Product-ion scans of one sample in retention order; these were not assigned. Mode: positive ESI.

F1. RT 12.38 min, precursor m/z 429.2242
mz <- c(311.2946, 337.1818, 312.2969, 355.2058, 139.1124, 336.1809, 335.1656, 324.3268, 370.1606, 123.1210, 354.2065, 309.2862, 119.0844, 121.0997, 282.1419, 185.1165, 356.2437, 351.1553, 317.1045, 158.9969, 121.0645, 315.0875, 323.2556, 333.1427, 305.1365, 97.1008, 255.0739, 350.1664)
i <- c(100, 29, 18, 14, 10, 9, 6, 6, 6, 5, 5, 5, 5, 5, 5, 5, 5, 4, 4, 4, 4, 4, 4, 4, 4, 4, 3, 3)

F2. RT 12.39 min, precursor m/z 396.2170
mz <- c(337.1855, 335.1689, 355.1921, 336.1792, 353.1714, 356.2020, 354.2065, 301.1074, 338.1856, 173.0085, 199.0031, 334.1799, 165.0368, 109.0996, 171.0264, 170.9920, 336.2117, 333.1989, 333.1699, 369.1941, 199.0343, 333.1495, 285.1178, 95.0843, 267.1071, 309.2716, 368.1823, 281.1184)
i <- c(100, 89, 80, 52, 52, 21, 20, 20, 17, 17, 15, 15, 15, 14, 13, 12, 12, 12, 12, 11, 11, 11, 11, 11, 10, 10, 10, 10)

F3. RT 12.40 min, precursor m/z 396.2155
mz <- c(337.1808, 335.1682, 338.1801, 355.1946, 353.1722, 199.0276, 333.1762, 336.1747, 333.1545, 169.0347, 167.0329, 202.0312, 238.8834, 235.0753, 257.0838, 299.1241, 302.1170, 301.1228, 367.1843, 197.0262, 172.1205, 321.1361, 280.2377, 309.1759, 368.2010, 283.0966, 95.0903, 118.0220)
i <- c(100, 70, 49, 48, 44, 40, 33, 27, 26, 24, 21, 20, 19, 19, 18, 18, 18, 17, 17, 16, 16, 16, 15, 15, 15, 15, 15, 14)

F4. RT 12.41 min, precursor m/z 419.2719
mz <- c(165.0190, 284.3037, 312.2935, 293.1409, 417.2809, 181.0118, 145.1238, 149.0202, 238.0031, 264.0161, 246.8833, 220.9013, 265.1360, 322.0533, 115.9601, 212.9006, 96.0824, 109.1008, 337.1792, 412.2173, 333.1587, 110.1121, 360.8562, 114.0889, 315.2669, 127.9930, 211.0493, 140.9884)
i <- c(100, 92, 91, 83, 80, 76, 62, 60, 53, 50, 48, 47, 46, 46, 45, 44, 44, 44, 43, 42, 41, 40, 40, 39, 39, 38, 38, 38)

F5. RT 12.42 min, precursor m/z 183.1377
mz <- c(97.9691, 116.9717, 113.9649, 126.9696, 96.9708, 96.9352, 99.9387, 100.9309, 128.9377, 118.9461, 102.8958, 95.0528, 131.9836, 114.9471, 136.9529, 152.9752, 98.9583, 127.9788, 114.1316, 118.0667, 130.9715, 155.0475, 129.9395, 98.9376, 105.0481, 134.0639, 117.9925, 125.9509)
i <- c(100, 39, 33, 30, 23, 18, 17, 16, 15, 12, 9, 8, 8, 8, 7, 7, 7, 7, 6, 6, 5, 5, 5, 5, 5, 5, 5, 5)

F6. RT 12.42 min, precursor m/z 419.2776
mz <- c(165.0184, 149.0220, 109.1001, 312.3098, 337.1817, 132.1037, 284.3029, 417.2901, 127.1092, 150.0322, 95.0878, 199.0774, 410.1144, 108.9719, 293.1523, 339.2362, 206.9990, 270.0725, 173.1198, 276.8791, 306.9207, 115.9708, 150.0018, 254.9901, 353.1912, 406.7010, 166.0199, 123.0894)
i <- c(100, 44, 31, 29, 27, 25, 25, 22, 21, 21, 18, 18, 18, 17, 17, 17, 16, 16, 16, 16, 16, 15, 15, 15, 15, 15, 15, 15)

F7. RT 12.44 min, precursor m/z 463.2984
mz <- c(461.3353, 149.0285, 203.0481, 351.0244, 299.0556, 156.0780, 223.0630, 115.9650, 281.0494, 339.2029, 434.0006, 111.0426, 221.0139, 380.1113, 118.9860, 149.1694, 170.0097, 410.2393, 385.1683, 245.0709, 314.8076, 223.0093, 374.2588, 107.0847, 140.0880, 187.0444, 278.9470, 361.1086)
i <- c(100, 89, 80, 71, 65, 64, 61, 57, 56, 56, 53, 52, 52, 52, 47, 46, 46, 46, 44, 43, 43, 43, 43, 42, 42, 42, 42, 42)

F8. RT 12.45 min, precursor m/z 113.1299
mz <- c(101.9471, 98.9613, 100.9558, 99.9478, 103.9486, 99.9628, 98.0032, 97.0120, 104.9581, 102.9687, 107.9381, 109.9456, 94.9521, 95.0244, 97.1334, 102.9511, 100.9387)
i <- c(100, 78, 74, 51, 44, 34, 22, 22, 21, 19, 15, 15, 14, 14, 11, 11, 10)

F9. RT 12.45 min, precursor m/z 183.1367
mz <- c(97.9689, 113.9639, 126.9666, 116.9716, 96.9379, 118.9415, 116.9470, 99.9382, 117.9461, 128.9376, 98.9705, 100.9322, 117.9776, 98.8963, 131.9716, 134.9821, 114.9487, 100.8958, 111.9336, 102.9332, 127.9433, 112.9474, 114.9766, 136.0152, 126.9403, 127.9745, 136.9492, 148.9148)
i <- c(100, 37, 30, 27, 20, 20, 14, 12, 11, 11, 11, 9, 8, 7, 7, 7, 7, 6, 6, 6, 5, 5, 5, 5, 5, 4, 4, 4)

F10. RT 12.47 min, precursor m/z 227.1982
mz <- c(97.9673, 126.9679, 116.9729, 118.9732, 117.9805, 128.9576, 98.9607, 127.9742, 118.9406, 113.9626, 143.9600, 96.0806, 128.9425, 101.0586, 114.9653, 100.9341, 124.9645, 102.0952, 117.9338, 99.9654, 101.9775, 132.9614, 126.9420, 107.9495, 130.9848, 101.9519, 145.9278, 137.0940)
i <- c(100, 85, 61, 43, 41, 39, 37, 37, 35, 33, 26, 25, 25, 24, 23, 23, 23, 22, 22, 20, 20, 18, 17, 17, 16, 16, 15, 15)

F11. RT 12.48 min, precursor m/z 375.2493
mz <- c(375.2541, 309.1346, 335.1987, 353.2061, 288.9995, 196.0349, 251.1613, 207.0940, 183.9869, 373.2594, 208.1148, 259.0992, 284.1465, 120.0771, 111.0341, 255.2343, 285.1596, 127.0414, 155.1026, 238.0743, 279.0482, 109.1015, 255.1060, 128.1140, 168.0791, 303.7352, 172.8592, 209.8916)
i <- c(100, 27, 26, 21, 20, 18, 18, 17, 17, 16, 15, 15, 14, 14, 14, 14, 14, 13, 13, 13, 13, 13, 13, 13, 13, 13, 13, 13)

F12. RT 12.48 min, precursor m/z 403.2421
mz <- c(149.0236, 125.0951, 283.2619, 150.0261, 283.1288, 164.9842, 192.9837, 319.1647, 141.9793, 132.9921, 190.9758, 146.9725, 301.1433, 385.7529, 161.9635, 115.9494, 107.0942, 150.1104, 165.9893, 193.0189, 281.1175, 144.9551, 256.1181, 130.0627, 358.3589, 148.9817, 179.0814, 230.9397)
i <- c(100, 61, 25, 22, 22, 18, 14, 13, 13, 12, 11, 10, 10, 10, 10, 10, 9, 9, 8, 8, 8, 8, 8, 8, 8, 7, 7, 7)

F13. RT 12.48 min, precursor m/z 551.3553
mz <- c(551.3535, 333.1792, 467.3138, 334.1207, 301.9525, 125.0950, 213.9765, 326.2372, 337.1773, 269.1139, 287.1587, 183.1838, 258.1356, 272.1862, 359.0116, 451.1091, 115.9635, 478.0666, 465.5357, 299.1230, 314.0311, 137.0559, 358.0932, 313.8187, 336.1675, 361.1786, 278.9627, 326.9890)
i <- c(100, 8, 6, 6, 6, 5, 5, 5, 5, 5, 5, 5, 5, 5, 5, 5, 5, 5, 5, 5, 5, 4, 4, 4, 4, 4, 4, 4)

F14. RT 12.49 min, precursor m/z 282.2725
mz <- c(95.0867, 97.1010, 97.0651, 135.1157, 107.0858, 111.0812, 121.1011, 123.1173, 96.0899, 105.0734, 109.1000, 125.0952, 139.1117, 98.1039, 177.1617, 111.1169, 100.0761, 200.8711, 152.9977, 149.0232, 153.1264, 237.7771, 101.0891, 149.1322, 184.0344, 192.0202, 190.8736, 114.0884)
i <- c(100, 61, 35, 35, 32, 31, 25, 18, 17, 17, 16, 15, 15, 14, 12, 11, 11, 9, 9, 9, 8, 8, 8, 7, 7, 7, 7, 7)

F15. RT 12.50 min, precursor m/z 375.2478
mz <- c(375.2509, 194.9749, 249.1190, 149.0240, 135.1167, 109.0990, 200.0796, 145.0024, 166.9864, 249.0707, 181.0668, 208.1142, 289.2018, 259.0958, 289.0740, 147.0319, 335.1729, 199.1494, 209.0739, 223.0761, 271.1958, 290.2669, 163.0183, 373.2533, 263.1357, 206.0496, 141.9894, 333.2184)
i <- c(100, 11, 10, 9, 9, 8, 8, 8, 7, 7, 7, 7, 7, 6, 6, 6, 6, 6, 6, 6, 6, 6, 5, 5, 5, 5, 5, 5)

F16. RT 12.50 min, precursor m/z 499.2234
mz <- c(425.2292, 426.2338, 481.2195, 301.1422, 369.0929, 313.1001, 482.2146, 189.0163, 191.1180, 427.2352, 133.0848, 497.3885, 482.2555, 126.1030, 265.0225, 370.1278, 363.3952, 388.7086, 156.0991, 453.2139, 128.0633, 197.0961, 451.2354, 370.0952, 428.3230, 350.1686, 402.9799, 264.0467)
i <- c(100, 39, 30, 23, 13, 9, 7, 6, 6, 5, 5, 5, 5, 4, 4, 4, 4, 4, 4, 4, 3, 3, 3, 3, 3, 3, 3, 3)

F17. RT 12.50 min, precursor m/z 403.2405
mz <- c(149.0242, 125.0974, 192.9798, 164.9828, 107.0835, 148.9894, 146.9722, 150.9871, 279.1112, 281.1398, 301.1504, 283.2626, 283.1361, 115.9502, 148.9713, 95.0859, 195.0715, 116.9864, 284.1389, 211.0392, 198.0887, 303.1790, 221.9172, 320.1611, 191.9959, 215.0929, 126.1035, 222.8522)
i <- c(100, 33, 25, 22, 19, 15, 15, 11, 10, 10, 10, 9, 9, 8, 8, 7, 6, 6, 6, 6, 6, 6, 6, 6, 5, 5, 5, 5)

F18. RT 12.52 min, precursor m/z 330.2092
mz <- c(95.0856, 238.0266, 164.9860, 239.0212, 319.1526, 146.9728, 246.8581, 208.9957, 283.1389, 264.8721, 174.9932, 165.0117, 285.2482, 281.1103, 279.1151, 156.9763, 218.8683, 109.1049, 212.2473, 156.1031, 202.8856, 116.9618, 328.2642, 166.9848, 221.0086, 286.8955, 310.3014, 228.0408)
i <- c(100, 97, 91, 72, 60, 53, 52, 50, 47, 44, 43, 41, 37, 36, 35, 34, 34, 32, 31, 29, 29, 29, 29, 28, 28, 28, 27, 27)

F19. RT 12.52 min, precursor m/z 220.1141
mz <- c(164.9828, 188.0004, 116.9646, 146.9742, 113.9639, 174.9790, 97.9690, 158.9817, 187.0050, 157.9791, 162.9911, 95.0845, 102.9487, 126.9647, 132.9972, 165.9870, 135.9704, 128.9706, 129.9840, 137.9222, 114.9659, 140.9782, 148.9779, 111.9631, 135.9316, 163.9849, 186.0038, 115.9631)
i <- c(100, 87, 49, 28, 26, 22, 19, 15, 14, 14, 14, 13, 12, 11, 11, 11, 11, 11, 10, 10, 10, 10, 10, 10, 9, 9, 9, 9)

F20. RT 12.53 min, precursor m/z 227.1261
mz <- c(116.9723, 126.9655, 118.9419, 97.9693, 128.9459, 128.9614, 100.9310, 117.9300, 127.9755, 117.9799, 119.9745, 118.9682, 129.9706, 145.9292, 113.9619, 141.9657, 102.0926, 98.9726, 146.9862, 100.9580, 121.0661, 101.9476, 156.9514, 99.9668, 101.9678, 194.9661, 155.0417, 164.9902)
i <- c(100, 68, 61, 60, 52, 38, 34, 33, 30, 28, 26, 25, 21, 20, 18, 17, 16, 15, 15, 14, 14, 14, 13, 12, 11, 11, 10, 10)

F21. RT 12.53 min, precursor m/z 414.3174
mz <- c(121.0629, 119.0904, 133.0874, 311.2998, 122.0717, 414.3179, 149.0365, 183.9713, 186.0057, 187.9803, 212.0495, 158.0222, 155.9828, 219.8233, 308.0878, 219.0155, 139.0773, 131.9345, 180.0539, 247.2066, 354.2197, 121.1055, 147.0847, 291.2429, 313.1742, 131.9726, 254.0828, 303.0901)
i <- c(100, 47, 35, 28, 22, 20, 20, 18, 18, 17, 17, 16, 15, 15, 15, 14, 14, 13, 13, 13, 13, 13, 13, 13, 13, 12, 12, 12)

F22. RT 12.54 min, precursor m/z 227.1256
mz <- c(118.9416, 118.9670, 116.9705, 126.9675, 97.9696, 100.9305, 113.9639, 101.9614, 128.9359, 128.9691, 124.9669, 190.9912, 102.0873, 117.9807, 120.9645, 133.1044, 210.9995, 127.9747, 141.9572, 107.0494, 122.9679, 95.0859, 97.0041, 114.9674, 101.0662, 97.9396, 185.9948, 222.0263)
i <- c(100, 68, 64, 58, 52, 40, 36, 32, 30, 29, 24, 21, 21, 21, 19, 19, 18, 18, 18, 17, 17, 17, 17, 16, 16, 15, 15, 15)

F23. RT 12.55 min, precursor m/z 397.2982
mz <- c(355.1910, 337.1887, 335.1696, 121.0641, 338.1846, 189.0067, 354.1945, 336.1858, 353.1913, 259.0671, 229.0604, 155.9860, 201.0175, 183.0024, 165.0175, 184.0159, 226.0586, 185.0191, 168.9969, 179.0496, 199.0262, 198.0254, 215.0375, 175.0018, 171.0097, 197.0270, 158.9963, 212.0467)
i <- c(100, 91, 74, 46, 39, 27, 25, 24, 22, 22, 20, 19, 19, 18, 16, 16, 15, 15, 14, 14, 13, 12, 12, 12, 12, 12, 11, 11)

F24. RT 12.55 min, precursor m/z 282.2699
mz <- c(95.0862, 97.1016, 107.0854, 109.1016, 121.1011, 97.0647, 135.1189, 125.0965, 111.0811, 114.0909, 100.0776, 115.0728, 105.0681, 96.0895, 152.9973, 139.1112, 110.1012, 111.1175, 136.1178, 141.0150, 165.0000, 169.0325, 154.9733, 166.9792, 161.1312, 112.0837, 138.1328, 153.1265)
i <- c(100, 89, 88, 75, 64, 58, 52, 40, 31, 26, 23, 20, 19, 19, 18, 17, 16, 16, 16, 15, 15, 15, 14, 14, 13, 13, 13, 13)

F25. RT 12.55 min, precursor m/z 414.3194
mz <- c(303.0807, 119.0869, 121.0631, 304.1045, 133.0843, 194.9763, 165.0942, 149.0195, 169.0129, 205.0368, 372.1833, 297.1486, 371.2914, 270.1349, 192.9733, 280.1003, 175.0076, 120.0812, 283.1594, 139.0706, 330.2575, 356.9855, 142.9585, 135.0767, 304.0719, 380.2232, 95.0927, 170.0032)
i <- c(100, 64, 62, 42, 40, 33, 32, 29, 28, 22, 22, 20, 17, 17, 17, 17, 16, 15, 15, 15, 15, 15, 14, 14, 14, 14, 14, 14)

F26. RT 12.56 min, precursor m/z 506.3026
mz <- c(280.1128, 238.0644, 281.1218, 251.0752, 269.0810, 299.1342, 278.0970, 255.0676, 256.0795, 237.0610, 298.1284, 224.0455, 210.0315, 196.0554, 252.0781, 220.0570, 196.0202, 173.9958, 198.0342, 170.0008, 232.0863, 236.0463, 159.9832, 239.0746, 141.9749, 142.0045, 202.0317, 270.0933)
i <- c(100, 86, 66, 55, 51, 45, 31, 29, 24, 23, 23, 20, 17, 15, 15, 15, 14, 14, 14, 13, 12, 12, 11, 11, 11, 11, 10, 10)

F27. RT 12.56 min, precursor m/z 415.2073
mz <- c(303.0815, 121.0641, 139.0740, 119.0860, 227.1082, 135.0834, 253.0867, 297.2737, 339.2223, 177.9877, 304.0873, 165.0915, 413.3296, 238.0677, 212.1037, 411.4063, 306.1777, 205.0073, 218.1698, 185.0063, 413.2794, 146.0051, 374.1793, 132.0939, 283.1248, 245.0542, 281.1175, 103.0547)
i <- c(100, 64, 41, 38, 21, 20, 20, 20, 20, 19, 17, 16, 16, 15, 14, 13, 13, 12, 12, 12, 12, 12, 12, 11, 11, 11, 11, 10)

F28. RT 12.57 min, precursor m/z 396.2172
mz <- c(355.1911, 337.1841, 335.1669, 336.1816, 354.1947, 338.1887, 353.1740, 356.2019, 121.0649, 185.0149, 333.1555, 199.0072, 203.0178, 238.0628, 165.0238, 212.0552, 285.1134, 165.0391, 173.0192, 259.0692, 370.2348, 140.9944, 166.0174, 239.0352, 281.1186, 357.2376, 257.0794, 326.1818)
i <- c(100, 95, 81, 35, 32, 30, 25, 25, 19, 19, 19, 15, 15, 14, 12, 12, 12, 12, 12, 11, 11, 10, 10, 10, 9, 9, 9, 9)

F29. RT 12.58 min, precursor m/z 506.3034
mz <- c(280.1143, 238.0635, 281.1218, 251.0748, 269.0823, 299.1301, 298.1271, 278.0992, 255.0683, 252.0755, 254.2501, 224.0489, 237.0560, 170.0013, 173.9972, 256.0751, 127.9912, 210.0340, 159.9811, 155.9881, 188.0153, 236.0553, 270.0893, 212.0483, 220.0575, 184.0166, 283.0941, 265.0895)
i <- c(100, 76, 67, 51, 46, 43, 33, 31, 28, 28, 25, 23, 22, 21, 20, 19, 18, 17, 16, 15, 13, 13, 13, 12, 12, 11, 11, 10)

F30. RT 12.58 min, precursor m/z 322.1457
mz <- c(279.1031, 140.9965, 130.9980, 189.0070, 185.0112, 174.9904, 151.0184, 146.9866, 297.1154, 278.1026, 165.0339, 179.0497, 143.0009, 199.0170, 167.0094, 229.0643, 170.9949, 281.1196, 183.0093, 277.0886, 199.0068, 299.1327, 280.1092, 157.0115, 153.0231, 163.0214, 296.1100, 155.0133)
i <- c(100, 86, 51, 49, 48, 43, 41, 38, 38, 37, 37, 35, 33, 31, 30, 30, 30, 30, 30, 29, 28, 28, 27, 27, 27, 25, 25, 25)

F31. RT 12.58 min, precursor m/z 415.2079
mz <- c(119.0852, 121.0627, 303.0862, 301.0620, 415.2095, 139.0709, 372.1681, 215.0893, 120.0893, 247.2079, 186.0142, 189.0078, 304.0795, 155.0641, 122.0831, 413.3138, 219.1763, 313.1541, 413.1845, 170.0108, 186.9977, 304.1310, 371.2400, 316.9915, 219.0814, 345.2499, 357.2541, 258.0402)
i <- c(100, 81, 70, 60, 47, 28, 27, 27, 26, 26, 24, 24, 24, 23, 22, 21, 21, 20, 20, 20, 20, 20, 20, 19, 19, 19, 18, 18)

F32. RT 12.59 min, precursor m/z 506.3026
mz <- c(280.1112, 238.0636, 299.1303, 281.1172, 251.0725, 269.0821, 237.0572, 255.0682, 254.2479, 298.1274, 278.0983, 224.0507, 256.0775, 159.9828, 188.0094, 173.9978, 279.1042, 155.9859, 184.0172, 252.0824, 239.0644, 170.0002, 300.1314, 270.0920, 283.0979, 262.1046, 198.0327, 212.0493)
i <- c(100, 70, 67, 64, 59, 45, 41, 35, 31, 29, 28, 24, 21, 21, 20, 20, 19, 17, 17, 16, 14, 14, 13, 12, 12, 12, 11, 11)

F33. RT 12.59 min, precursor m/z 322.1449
mz <- c(279.1060, 185.0099, 142.9998, 130.9991, 297.1133, 199.0247, 165.0369, 140.9943, 145.0160, 167.0143, 134.9903, 189.0027, 151.0216, 184.9840, 126.9815, 280.1139, 299.1252, 149.0061, 152.9963, 155.0096, 169.0275, 163.0216, 174.9876, 146.9890, 277.0914, 177.0089, 237.0571, 156.9941)
i <- c(100, 73, 62, 43, 43, 42, 41, 39, 36, 34, 33, 33, 32, 32, 32, 31, 30, 30, 30, 28, 28, 28, 28, 27, 27, 26, 24, 23)

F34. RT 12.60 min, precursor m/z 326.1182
mz <- c(185.0090, 184.9853, 198.9991, 95.0852, 251.0772, 189.0112, 131.0005, 170.9927, 157.0085, 169.0274, 153.0007, 165.0207, 140.9899, 145.0108, 156.9918, 166.0145, 141.0224, 167.0096, 203.0199, 174.9900, 143.0024, 97.1006, 132.9975, 127.9926, 169.0051, 191.0066, 154.9866, 187.0158)
i <- c(100, 91, 81, 67, 64, 63, 63, 58, 52, 45, 45, 44, 44, 44, 44, 43, 42, 40, 40, 39, 38, 38, 38, 37, 37, 37, 37, 36)

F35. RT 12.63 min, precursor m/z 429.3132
mz <- c(429.3173, 311.2959, 371.1858, 169.0823, 357.1578, 353.1807, 317.0994, 312.2982, 354.1966, 337.1867, 318.0993, 201.0242, 369.1757, 189.0108, 285.1724, 355.2104, 107.0839, 427.3021, 193.0690, 301.1452, 140.9987, 164.9993, 185.1236, 372.1790, 370.1764, 372.2023, 283.1650, 176.0014)
i <- c(100, 50, 19, 13, 12, 11, 11, 9, 6, 6, 5, 5, 4, 4, 4, 4, 3, 3, 3, 3, 3, 3, 3, 3, 3, 3, 3, 3)

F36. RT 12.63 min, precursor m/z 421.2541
mz <- c(419.2749, 127.1117, 165.0182, 149.0279, 294.1439, 168.0008, 293.1626, 184.0204, 163.0173, 294.9811, 351.1619, 181.0656, 270.1443, 235.1187, 95.0857, 98.0369, 141.0550, 166.1084, 226.9006, 230.1540, 293.1309, 177.1044, 300.9732, 140.9796, 226.0272, 193.0166, 348.1938, 190.9897)
i <- c(100, 16, 13, 11, 7, 5, 5, 5, 5, 5, 5, 4, 4, 4, 4, 4, 4, 4, 4, 4, 4, 4, 4, 4, 4, 3, 3, 3)

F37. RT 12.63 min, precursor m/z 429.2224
mz <- c(429.2248, 317.0938, 357.1520, 371.1877, 311.2986, 203.1218, 353.1854, 355.1838, 185.1250, 372.2129, 119.0879, 387.0237, 373.1683, 337.1843, 387.2053, 358.1689, 352.1697, 369.1976, 391.1897, 427.2526, 427.2917, 370.1866, 186.1226, 427.2087, 301.1683, 389.1956, 405.2189, 337.2116)
i <- c(100, 5, 4, 3, 3, 2, 2, 2, 1, 1, 1, 1, 1, 1, 1, 1, 1, 1, 1, 1, 1, 1, 1, 1, 1, 1, 1, 1)

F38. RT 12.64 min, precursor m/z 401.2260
mz <- c(149.0221, 192.9835, 125.0954, 115.9547, 145.9669, 148.9900, 184.0171, 164.9838, 146.9758, 127.9906, 189.0087, 283.2644, 289.1153, 311.2885, 191.9791, 399.3053, 192.0003, 144.9599, 107.0877, 164.0008, 283.1348, 129.9725, 285.2375, 141.9713, 188.0149, 132.9543, 177.0102, 282.1368)
i <- c(100, 36, 35, 34, 31, 31, 25, 24, 18, 17, 17, 17, 16, 16, 16, 16, 16, 15, 15, 15, 15, 14, 14, 13, 13, 13, 13, 13)

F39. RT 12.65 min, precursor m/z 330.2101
mz <- c(164.9860, 301.1437, 319.1531, 285.2422, 283.1396, 95.0851, 146.9741, 239.0226, 123.1195, 282.1369, 166.9913, 221.0082, 109.1014, 299.1274, 300.1507, 191.0026, 211.2063, 163.9879, 181.0565, 238.0262, 174.9727, 241.0264, 148.9771, 98.9562, 172.9898, 137.1310, 284.1330, 185.0231)
i <- c(100, 63, 52, 50, 45, 39, 38, 34, 30, 26, 22, 21, 21, 21, 21, 18, 17, 16, 16, 16, 16, 16, 14, 14, 14, 13, 13, 12)

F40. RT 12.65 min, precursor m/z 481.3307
mz <- c(285.2423, 211.2054, 375.1844, 286.2442, 357.1726, 212.2092, 431.2136, 449.2194, 329.7127, 374.1862, 95.0870, 283.1363, 451.2237, 376.1938, 226.1142, 301.1463, 109.1025, 229.2142, 377.1806, 337.1812, 99.1161, 359.1732, 448.2204, 111.1181, 303.2537, 137.1339, 319.1616, 355.1917)
i <- c(100, 63, 36, 24, 17, 13, 13, 13, 12, 12, 11, 11, 11, 10, 9, 8, 8, 8, 8, 7, 7, 7, 6, 6, 6, 6, 6, 6)

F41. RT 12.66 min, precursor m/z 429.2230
mz <- c(429.2260, 371.1865, 317.0984, 311.3093, 353.1831, 373.1733, 427.2346, 203.1277, 370.2044, 355.1846, 387.2114, 389.1676, 373.2044, 391.1742, 336.1951, 388.1377, 180.9625, 386.1545, 427.3343, 119.0822, 356.1891, 387.1717, 392.1562, 315.1820, 121.0652, 385.1895, 372.1825, 341.1957)
i <- c(100, 10, 7, 5, 5, 5, 5, 4, 3, 3, 3, 3, 3, 3, 3, 2, 2, 2, 2, 2, 2, 2, 2, 2, 2, 2, 2, 2)

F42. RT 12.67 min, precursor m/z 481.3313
mz <- c(285.2424, 211.2051, 375.1840, 357.1764, 449.2228, 95.0864, 286.2464, 109.1009, 431.2108, 451.2220, 374.1880, 283.1347, 212.2092, 377.1843, 376.1866, 301.1476, 123.1168, 329.7137, 330.2137, 319.1569, 433.2077, 430.2144, 373.1888, 359.1748, 97.1021, 111.1169, 229.2165, 331.2111)
i <- c(100, 85, 50, 21, 21, 19, 19, 15, 14, 12, 12, 12, 11, 11, 10, 10, 10, 9, 9, 7, 7, 7, 7, 6, 6, 6, 6, 6)

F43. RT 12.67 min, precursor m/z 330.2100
mz <- c(283.1355, 164.9854, 146.9737, 301.1477, 95.0844, 281.1231, 285.2407, 319.1644, 221.0127, 109.1000, 302.1540, 174.9814, 286.2527, 282.1370, 191.0011, 299.1321, 239.0265, 284.1311, 172.9881, 165.9855, 301.1837, 99.1135, 203.0021, 166.9883, 123.1164, 145.9679, 116.9615, 163.9848)
i <- c(100, 97, 79, 64, 54, 45, 43, 33, 32, 29, 28, 27, 27, 25, 23, 22, 20, 19, 18, 18, 17, 16, 16, 15, 14, 14, 14, 14)

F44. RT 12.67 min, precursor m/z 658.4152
mz <- c(285.2423, 282.1285, 355.1891, 371.1882, 337.1821, 353.1771, 373.1898, 375.1841, 283.1350, 372.1880, 286.2479, 354.1865, 374.1848, 211.2070, 357.1756, 356.1950, 301.1454, 226.0637, 338.1846, 319.1590, 336.1790, 212.0502, 333.1548, 240.0838, 198.0348, 389.1963, 392.1880, 95.0864)
i <- c(100, 67, 50, 42, 40, 29, 27, 23, 22, 19, 18, 17, 15, 14, 14, 14, 13, 12, 11, 10, 9, 9, 9, 9, 8, 7, 6, 6)

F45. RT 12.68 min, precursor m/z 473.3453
mz <- c(322.2247, 322.7285, 473.3472, 217.1261, 320.2245, 323.2259, 338.2374, 331.2328, 320.7289, 338.7435, 329.2295, 324.2226, 285.2465, 321.2238, 226.1328, 359.2216, 360.2110, 331.7281, 377.2420, 322.2935, 95.0850, 303.1878, 211.2019, 329.7343, 339.2398)
i <- c(100, 49, 20, 20, 14, 12, 10, 7, 6, 6, 6, 5, 5, 4, 4, 4, 3, 3, 3, 3, 3, 2, 2, 2, 2)

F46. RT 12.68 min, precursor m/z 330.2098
mz <- c(301.1448, 146.9721, 164.9849, 95.0860, 283.1353, 285.2495, 239.0229, 319.1628, 300.1387, 109.1040, 221.0152, 145.9773, 163.9846, 162.9881, 156.9749, 202.9991, 97.0987, 281.1300, 282.1394, 166.9930, 209.0037, 178.9994, 172.9864, 286.2622, 119.0827, 241.0172, 96.0955, 284.1402)
i <- c(100, 99, 86, 79, 71, 60, 57, 53, 32, 31, 29, 29, 26, 23, 22, 21, 21, 21, 21, 20, 20, 20, 19, 19, 18, 18, 18, 18)

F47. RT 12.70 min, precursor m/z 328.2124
mz <- c(95.0845, 164.9841, 285.2400, 283.1323, 109.0991, 319.1528, 137.1278, 121.1014, 301.1510, 285.2735, 326.3813, 146.9742, 263.1217, 282.1386, 141.1649, 156.9654, 221.0062, 100.9677, 239.0212, 211.2068, 315.2028, 110.1045, 111.1136, 172.9925, 202.1578, 251.0821, 318.3135, 190.9959)
i <- c(100, 54, 43, 36, 33, 27, 25, 24, 24, 23, 22, 22, 21, 18, 17, 16, 16, 15, 15, 14, 14, 14, 14, 13, 13, 13, 13, 12)

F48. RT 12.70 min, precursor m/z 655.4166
mz <- c(371.1874, 353.1788, 285.2413, 373.1867, 370.1858, 355.1773, 352.1711, 282.1269, 354.1841, 372.1919, 356.1887, 337.1790, 388.1944, 357.1785, 391.1966, 375.1848, 374.1973, 374.1805, 369.1985, 286.2417, 385.2047, 336.1772, 308.1848, 212.0473, 372.2433, 389.1985, 351.1989, 283.1351)
i <- c(100, 60, 51, 47, 36, 34, 28, 27, 24, 23, 18, 17, 14, 12, 11, 10, 10, 10, 9, 9, 9, 8, 8, 7, 7, 6, 6, 6)

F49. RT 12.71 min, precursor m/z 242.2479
mz <- c(164.9843, 116.9619, 146.9745, 115.9680, 126.9618, 113.9627, 97.9680, 100.9681, 145.9763, 187.9973, 118.9672, 174.9813, 158.9807, 135.9682, 242.2485, 134.9613, 156.9681, 102.9487, 148.9761, 128.9644, 163.9851, 166.9876, 144.9576, 117.9594, 136.9586, 139.9804, 127.9681, 178.9992)
i <- c(100, 87, 49, 48, 40, 36, 34, 30, 27, 26, 25, 24, 22, 20, 20, 20, 19, 19, 19, 18, 18, 18, 17, 16, 16, 16, 15, 15)

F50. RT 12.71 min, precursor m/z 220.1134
mz <- c(116.9658, 164.9839, 126.9650, 113.9634, 146.9725, 163.9862, 118.9661, 128.9619, 115.9676, 158.9904, 97.9683, 134.9714, 102.9515, 144.9605, 100.9721, 140.9912, 98.9533, 135.9640, 145.9568, 172.9883, 132.9590, 154.9527, 97.9531, 139.0154, 145.9813, 150.9936, 156.9803, 114.9836)
i <- c(100, 98, 46, 44, 39, 35, 28, 26, 25, 24, 24, 19, 18, 18, 17, 16, 16, 16, 15, 13, 13, 12, 12, 12, 12, 12, 12, 11)

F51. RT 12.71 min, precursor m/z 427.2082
mz <- c(315.0810, 167.0667, 427.2079, 311.2961, 139.1100, 317.1087, 316.0885, 185.0794, 203.1225, 299.0835, 371.1912, 353.1634, 172.0287, 388.0820, 267.1615, 301.1404, 207.0211, 370.2250, 370.1868, 169.0805, 199.1695, 168.0782, 303.1819, 369.2052, 184.0424, 199.0468, 256.2686, 369.2465)
i <- c(100, 96, 51, 22, 16, 16, 15, 12, 11, 11, 11, 8, 7, 7, 6, 6, 6, 6, 6, 5, 5, 5, 5, 5, 5, 5, 5, 4)

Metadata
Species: Penicillium solitum
Acquired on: compact
Preparation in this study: Cultures grown on Cheese Curd Agar, extracted with acetonitrile, analysed by LC-MS/MS on a Bruker compact instrument.
Medium: Cheese Curd Agar
Extract: acetonitrile
Method: LC-MS/MS, Bruker compact
Genotype: laeA knockout
Project: 20200304 WT laeA P.solitum extracts
